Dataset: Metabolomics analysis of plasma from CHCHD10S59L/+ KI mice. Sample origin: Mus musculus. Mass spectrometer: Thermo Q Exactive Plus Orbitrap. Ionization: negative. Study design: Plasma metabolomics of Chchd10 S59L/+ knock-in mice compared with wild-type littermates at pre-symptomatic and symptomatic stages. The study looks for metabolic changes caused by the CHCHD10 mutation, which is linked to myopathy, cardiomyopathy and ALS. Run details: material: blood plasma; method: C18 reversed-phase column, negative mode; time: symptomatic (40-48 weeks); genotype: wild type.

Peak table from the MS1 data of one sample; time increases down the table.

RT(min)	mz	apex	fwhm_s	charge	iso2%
10.71	299.045	3.5e5	3	1	-
10.71	293.062	2.7e5	3	-	-
10.71	367.033	2.3e5	3	-	-
10.71	361.050	2.1e5	3	-	-
10.72	141.091	3.5e5	3	-	-
10.72	227.045	1.9e5	3	-	-
10.72	113.096	4.4e5	3	-	-
10.72	287.045	1.7e5	3	-	-
10.72	235.074	1.6e5	4	-	-
10.73	241.145	6.4e5	6	-	-
10.73	276.091	2.3e5	4	-	-
10.73	199.097	2.1e5	7	-	-
10.73	144.074	4.5e5	9	1	-
10.73	448.948	3.1e5	3	-	-
10.73	280.967	2.5e5	5	-	-
10.73	279.047	1.9e5	8	-	-
10.73	241.106	4.5e5	3	1	-
10.73	306.135	2.7e5	6	-	-
10.73	185.118	2.5e5	3	-	-
10.73	348.954	1.9e5	4	-	-
10.74	367.213	5.2e5	8	-	-
10.75	278.107	3.5e5	4	-	-
10.75	285.171	3.1e5	4	-	-
10.76	118.926	3.6e5	3	-	-
10.76	207.102	1.6e5	4	-	-
10.76	367.069	4.5e5	4	1	-
10.76	253.145	3.3e5	4	1	-
10.76	209.118	3.1e5	3	-	-
10.77	373.086	7.6e5	4	-	-
10.77	299.082	7.6e5	4	1	-
10.77	197.118	7.5e5	4	-	-
10.77	337.037	2.6e5	3	-	-
10.77	284.159	2.2e5	4	-	-
10.77	453.248	2.0e5	3	-	-
10.77	475.230	2.0e5	2	-	-
10.77	100.932	2.8e5	2	-	-
10.77	441.074	2.7e5	4	-	-
10.77	210.113	1.9e5	5	-	-
10.77	393.229	1.6e5	3	-	-
10.78	310.203	7.1e5	4	1	-
10.78	292.087	2.6e5	10	-	-
10.78	326.234	3.8e5	3	-	-
10.78	271.156	3.3e5	4	-	-
10.78	308.224	3.1e5	3	-	-
10.78	458.186	1.7e5	3	1	-
10.78	295.070	1.6e5	4	-	-
10.78	435.057	2.2e5	4	-	-
10.78	301.156	2.2e5	3	-	-
10.78	353.245	2.1e5	5	-	-
10.79	311.177	3.8e5	3	1	-
10.79	226.145	1.7e5	2	-	-
10.79	323.040	1.8e5	9	-	-
10.79	362.173	1.6e5	3	-	-
10.80	221.082	2.8e5	3	-	-
10.80	146.960	4.5e5	1	-	-
10.82	370.224	2.8e5	17	-	-
10.82	287.150	7.0e5	4	1	-
10.82	273.171	1.6e5	5	-	-
10.82	371.255	4.6e5	3	-	-
10.82	245.140	2.5e5	7	-	-
10.82	309.133	2.0e5	4	-	-
10.83	313.166	5.1e5	5	1	15
10.83	389.032	3.9e5	7	1	-
10.84	214.087	5.9e5	3	1	-
10.84	188.951	3.9e5	5	-	-
10.84	190.948	2.6e5	5	-	-
10.84	385.224	2.1e5	20	-	-
10.84	258.936	1.6e5	6	-	-
10.84	322.048	6.5e5	9	-	-
10.84	256.192	5.7e5	3	1	-
10.85	417.214	2.2e5	7	1	-
10.86	118.926	3.1e5	2	-	-
10.86	256.939	2.2e5	5	-	-
10.86	494.217	2.5e5	4	-	-
10.86	285.182	4.2e5	3	-	-
10.86	314.198	1.6e5	3	-	-
10.87	267.122	2.5e5	3	-	-
10.88	299.149	1.6e5	5	-	-
10.88	331.177	1.6e5	5	-	-
10.89	259.155	2.3e5	7	-	-
10.89	180.102	7.1e5	3	1	-
10.90	209.118	3.3e5	3	-	-
10.91	201.149	8.5e5	3	1	-
10.91	303.182	1.7e5	3	-	-
10.92	255.124	4.7e5	3	1	-
10.92	272.187	1.7e5	4	-	-
10.92	249.111	5.2e5	4	1	-
10.92	183.138	2.8e5	3	-	-
10.92	317.099	1.8e5	2	-	-
10.92	373.227	1.6e5	6	-	-
10.93	193.086	4.4e5	4	1	-
10.93	469.202	4.2e5	5	1	-
10.93	286.112	2.8e5	3	-	-
10.94	540.366	5.9e5	4	1	-
10.94	359.150	3.7e5	3	1	-
10.94	539.280	2.4e5	4	-	-
10.94	79.956	1.6e5	3	-	-
10.94	391.213	1.1e6	3	1	-
10.94	343.061	3.4e5	4	1	-
10.94	118.926	3.4e5	3	-	-
10.94	626.312	3.0e5	3	1	-
10.94	333.105	2.7e5	4	-	-
10.94	397.271	1.9e5	3	-	-
10.94	281.101	1.9e5	4	-	-
10.95	109.985	9.2e5	3	-	-
10.95	243.135	2.7e5	3	-	-
10.95	447.098	2.1e5	4	-	-
10.95	355.167	2.0e5	3	-	-
10.95	263.090	1.7e5	3	-	-
10.95	373.094	1.7e5	3	-	-
10.95	228.160	5.9e5	4	1	-
10.95	372.135	5.7e5	4	-	-
10.95	379.110	4.2e5	4	1	-
10.95	243.124	2.8e5	3	-	-
10.95	498.356	2.6e5	3	1	-
10.95	241.108	2.1e5	7	-	-
10.95	509.260	1.6e5	2	-	-
10.95	195.102	6.6e5	3	1	-
10.95	177.091	5.0e5	3	-	-
10.95	319.153	3.6e5	3	-	-
10.95	508.301	2.0e5	2	-	-
10.96	440.122	3.5e5	4	-	-
10.96	379.155	2.9e5	4	-	-
10.96	508.109	2.2e5	3	-	-
10.96	467.147	1.9e5	3	-	-
10.96	264.158	8.2e5	4	1	-
10.96	342.102	7.5e5	3	1	-
10.96	300.135	4.6e5	3	-	-
10.96	146.960	3.9e5	2	-	-
10.96	507.342	3.4e5	3	1	-
10.96	225.149	2.8e5	4	-	-
10.96	696.391	2.6e5	3	-	-
10.96	278.153	2.3e5	3	-	-
10.96	371.105	2.2e5	3	-	-
10.96	302.132	2.0e5	2	-	-
10.96	332.146	1.7e5	2	-	-
10.97	121.064	8.9e5	4	1	-
10.97	449.276	4.1e5	7	1	-
10.97	226.145	3.3e5	3	-	-
10.97	79.956	2.3e5	2	-	-
10.97	446.139	6.6e5	4	-	-
10.97	514.126	2.8e5	3	-	-
10.97	309.133	2.5e5	3	-	-
10.98	437.217	2.7e5	5	-	-
10.98	466.188	2.6e5	4	-	-
10.98	326.129	2.6e5	4	-	-
10.98	398.969	1.9e5	9	-	-
10.98	287.150	8.9e5	3	1	-
10.98	336.998	5.4e5	9	1	-
10.99	202.022	3.5e5	7	-	-
10.99	352.213	2.5e5	3	-	-
10.99	199.097	2.2e5	6	-	-
10.99	207.102	4.0e5	2	-	-
10.99	273.135	1.9e5	6	-	-
10.99	472.973	1.6e5	6	-	-
11.00	121.064	9.4e5	3	-	-
11.00	118.926	3.5e5	3	-	-
11.00	250.076	4.4e5	11	-	-
11.00	330.981	3.2e5	9	-	-
11.00	404.985	3.0e5	9	-	-
11.01	79.956	2.4e5	3	-	-
11.01	204.021	2.2e5	7	-	-
11.01	203.026	3.8e5	9	-	-
11.02	244.156	1.7e5	3	-	-
11.03	365.197	5.0e5	4	1	-
11.03	209.154	4.4e5	3	1	-
11.03	303.172	3.8e5	3	1	-
11.03	191.107	3.4e5	3	-	-
11.03	634.301	3.3e5	3	1	-
11.03	437.197	1.7e5	3	-	-
11.03	257.176	1.6e5	4	-	-
11.03	253.145	1.0e6	3	1	-
11.03	178.123	2.5e5	3	-	-
11.03	321.133	2.2e5	3	-	-
11.04	391.136	1.9e5	3	-	-
11.04	272.187	5.6e5	4	1	-
11.04	304.213	5.1e5	4	1	-
11.04	236.096	2.1e5	4	-	-
11.05	323.148	6.4e5	4	1	-
11.05	367.261	2.4e5	3	1	-
11.05	290.198	1.8e5	3	-	-
11.05	395.256	4.3e5	4	1	-
11.05	262.145	3.9e5	3	-	-
11.05	392.206	3.7e5	6	-	-
11.05	294.102	3.3e5	6	-	-
11.06	626.332	2.0e5	4	-	-
11.06	239.129	2.5e5	5	-	-
11.06	278.107	2.5e5	12	-	-
11.06	209.118	2.5e5	3	1	-
11.07	230.997	1.9e5	2	-	-
11.07	118.926	3.2e5	4	-	-
11.07	323.187	4.2e5	6	1	-
11.07	353.234	2.5e5	3	-	-
11.08	269.140	2.0e5	7	-	-
11.08	293.188	1.8e5	3	-	-
11.09	261.026	2.2e5	10	-	-
11.09	399.203	9.8e5	3	1	-
11.09	612.316	6.9e5	4	1	-
11.09	210.150	3.1e5	3	-	-
11.09	299.187	2.1e5	6	-	-
11.10	431.229	5.1e5	6	1	-
11.10	367.224	3.4e5	3	1	-
11.10	255.160	2.3e5	6	-	-
11.10	292.123	1.9e5	10	-	-
11.10	453.212	1.7e5	5	-	-
11.11	343.213	3.2e5	7	1	-
11.11	592.290	2.4e5	4	-	-
11.12	309.208	3.6e5	3	-	-
11.12	398.225	3.8e5	8	-	-
11.12	309.171	3.0e5	5	1	-
11.12	636.316	2.8e5	6	1	-
11.13	495.218	2.7e5	3	1	-
11.13	367.261	2.8e5	3	1	-
11.13	363.266	1.8e5	3	1	-
11.14	225.113	1.0e6	3	1	-
11.14	293.101	1.7e5	3	-	-
11.14	427.282	1.7e5	5	-	-
11.15	173.118	8.3e5	9	-	-
11.15	191.107	3.4e5	5	-	-
11.15	276.091	2.3e5	5	-	-
11.15	326.904	1.7e5	61	-	-
11.15	252.130	4.1e5	3	-	-
11.15	327.182	4.0e5	6	1	-
11.15	171.102	3.1e5	9	-	-
11.15	285.171	2.4e5	6	-	-
11.15	369.240	2.0e5	4	-	-
11.15	357.204	2.3e5	4	-	-
11.15	415.198	1.9e5	4	-	-
11.16	146.938	3.1e5	123	-	-
11.16	387.102	2.5e5	4	1	-
11.16	319.114	8.0e5	3	-	-
11.16	628.348	4.2e5	12	-	-
11.16	118.926	3.0e5	3	-	-
11.16	282.133	1.9e5	3	-	-
11.17	323.148	5.9e5	3	1	-
11.17	554.382	5.2e5	4	1	8
11.17	640.328	3.8e5	4	1	-
11.17	287.187	2.9e5	4	-	-
11.17	313.098	2.3e5	4	-	-
11.17	369.192	1.9e5	4	-	-
11.17	373.141	1.6e5	3	-	-
11.17	463.194	1.6e5	4	-	-
11.18	522.355	7.4e5	3	1	-
11.18	465.209	5.3e5	9	-	-
11.18	395.206	4.9e5	8	1	-
11.18	327.229	3.9e5	4	-	-
11.18	512.371	2.3e5	3	-	-
11.18	533.196	2.1e5	8	-	-
11.18	629.351	1.7e5	12	-	-
11.19	608.301	1.7e5	3	1	-
11.19	352.213	1.8e5	3	-	-
11.20	199.043	4.8e5	10	-	-
11.20	270.208	2.5e5	3	-	-
11.20	280.062	2.1e5	3	1	-
11.20	387.193	2.0e5	12	1	-
11.20	253.145	3.4e5	8	1	-
11.20	258.171	2.5e5	3	1	-
11.20	274.112	2.2e5	6	-	-
11.21	342.229	4.0e5	3	1	-
11.21	370.233	2.4e5	8	-	-
11.21	323.187	3.4e5	10	-	-
11.21	331.192	1.7e5	3	-	-
11.22	223.134	7.5e5	4	1	-
11.22	483.218	4.6e5	3	-	-
11.22	255.122	3.3e5	3	-	-
11.22	118.926	3.0e5	4	-	-
11.22	241.145	2.3e5	8	-	-
11.23	387.243	2.8e5	3	1	35
11.23	345.229	2.8e5	11	1	-
11.25	372.240	7.5e5	5	1	-
11.25	190.928	4.5e5	83	-	-
11.25	488.239	3.3e5	4	1	-
11.25	329.176	1.6e5	3	-	-
11.25	213.149	7.3e5	3	1	-
11.25	399.203	7.3e5	3	1	-
11.25	410.222	3.5e5	3	1	35
11.25	333.169	3.0e5	6	-	-
11.25	259.192	4.8e5	3	1	-
11.26	353.198	7.5e5	4	1	-
11.26	394.891	2.1e5	9	-	-
11.26	183.102	1.6e5	4	-	-
11.27	185.118	3.0e5	10	-	-
11.27	354.229	9.6e5	3	1	-
11.27	341.187	1.9e5	3	1	-
11.28	352.213	1.8e5	3	-	-
11.28	211.134	7.3e5	4	1	-
11.28	351.141	3.3e5	3	-	-
11.29	283.153	7.5e5	3	1	-
11.29	289.203	3.3e5	3	1	-
11.29	237.150	2.7e5	4	-	-
11.29	256.192	9.9e5	3	1	-
11.29	227.129	7.0e5	4	1	-
11.29	339.193	2.3e5	7	-	-
11.29	270.172	1.9e5	3	-	-
11.30	199.134	4.5e5	3	1	-
11.30	324.180	1.7e5	4	-	-
11.30	662.294	4.4e5	5	-	-
11.31	388.271	4.2e5	14	1	-
11.31	545.280	2.1e5	4	-	-
11.32	375.104	2.8e5	3	-	-
11.32	154.063	2.2e5	3	-	-
11.32	409.271	2.5e5	3	1	-
11.32	439.153	2.3e5	3	-	-
11.33	358.261	7.6e5	12	-	-
11.33	228.160	3.8e5	4	-	-
11.34	155.143	1.6e5	7	-	-
11.34	473.139	2.4e5	3	1	-
11.35	307.203	2.5e5	3	1	-
11.35	283.192	2.2e5	8	-	-
11.35	399.134	2.2e5	4	-	-
11.35	314.198	1.8e5	3	-	-
11.35	313.203	1.8e5	8	-	-
11.35	405.151	6.2e5	4	1	-
11.36	329.153	7.1e5	3	1	27
11.36	242.140	6.9e5	10	-	-
11.36	198.150	2.0e5	7	-	-
11.36	492.125	1.9e5	3	-	-
11.36	282.172	1.6e5	4	-	-
11.36	631.347	1.6e5	2	-	-
11.37	351.218	6.9e5	6	-	-
11.37	627.097	1.7e5	4	-	-
11.37	127.075	1.6e5	3	-	-
11.37	351.135	7.1e5	3	1	29
11.37	433.094	3.2e5	3	1	-
11.37	438.099	3.1e5	3	-	-
11.37	235.134	3.1e5	3	-	-
11.37	653.329	1.7e5	3	-	-
11.38	393.102	1.0e6	3	1	12
11.38	491.122	7.0e5	4	-	-
11.38	565.127	5.7e5	3	-	-
11.38	376.099	4.7e5	3	1	-
11.38	677.329	4.1e5	3	1	-
11.38	559.110	3.9e5	3	-	-
11.38	447.110	2.2e5	3	-	-
11.38	419.123	2.2e5	3	-	-
11.38	745.317	2.1e5	2	1	-
11.38	633.114	2.1e5	3	1	-
11.38	192.115	2.0e5	3	-	-
11.38	399.203	9.8e5	3	1	-
11.38	341.197	4.1e5	4	-	-
11.38	316.156	2.3e5	4	-	-
11.38	207.139	2.2e5	3	-	-
11.38	259.192	8.9e5	3	1	-
11.38	339.181	1.7e5	3	-	-
11.39	230.997	2.1e5	2	-	-
11.39	842.484	2.0e5	2	1	-
11.40	323.223	4.4e5	3	1	-
11.40	359.209	2.5e5	4	-	-
11.40	179.107	2.3e5	3	-	-
11.41	344.245	5.8e5	3	1	-
11.42	411.287	5.4e5	4	1	-
11.42	374.255	4.9e5	17	-	-
11.42	340.213	2.2e5	5	-	-
11.42	287.223	2.2e5	6	-	-
11.42	634.301	1.9e5	3	-	-
11.42	285.165	1.7e5	3	-	-
11.43	309.171	7.1e5	4	1	-
11.43	292.154	2.4e5	3	-	-
11.43	299.187	1.0e6	4	1	-
11.43	732.297	2.7e5	5	1	-
11.44	211.134	1.0e6	4	1	-
11.44	664.309	7.7e5	5	1	8
11.44	100.932	3.4e5	2	-	-
11.44	279.122	2.1e5	5	-	-
11.44	367.174	1.6e5	4	-	-
11.44	377.159	1.6e5	2	-	-
11.44	730.281	4.0e5	6	1	-
11.45	662.294	1.0e6	6	1	-
11.45	230.986	2.8e5	7	-	-
11.47	331.215	2.8e5	5	-	-
11.47	342.229	2.8e5	4	-	-
11.48	308.187	1.6e5	3	-	-
11.48	267.161	5.2e5	11	-	-
11.48	626.332	2.0e5	9	-	-
11.49	333.130	9.9e5	3	1	-
11.49	327.113	3.3e5	3	1	-
11.49	395.100	2.5e5	3	-	-
11.49	225.150	2.0e5	3	-	-
11.49	469.105	1.9e5	3	-	-
11.49	401.117	4.4e5	3	1	-
11.49	347.185	3.6e5	5	1	-
11.49	118.926	3.0e5	3	-	-
11.50	411.287	4.6e5	2	-	-
11.50	228.160	3.0e5	3	1	-
11.50	284.224	2.5e5	3	-	-
11.50	397.187	1.9e5	4	-	-
11.51	353.234	5.6e5	9	1	-
11.51	351.180	3.4e5	6	1	-
11.51	393.229	1.6e5	5	-	-
11.51	329.198	1.0e6	6	1	-
11.52	118.926	2.8e5	2	-	-
11.52	270.172	1.9e5	5	-	-
11.53	181.123	2.2e5	3	-	-
11.53	242.082	1.6e5	3	-	-
11.54	405.265	2.3e5	3	1	-
11.54	295.155	1.9e5	5	-	-
11.54	146.960	5.5e5	41	-	-
11.55	117.918	7.6e5	3	-	-
11.56	354.229	1.1e6	3	1	-
11.56	173.925	3.6e5	20	-	-
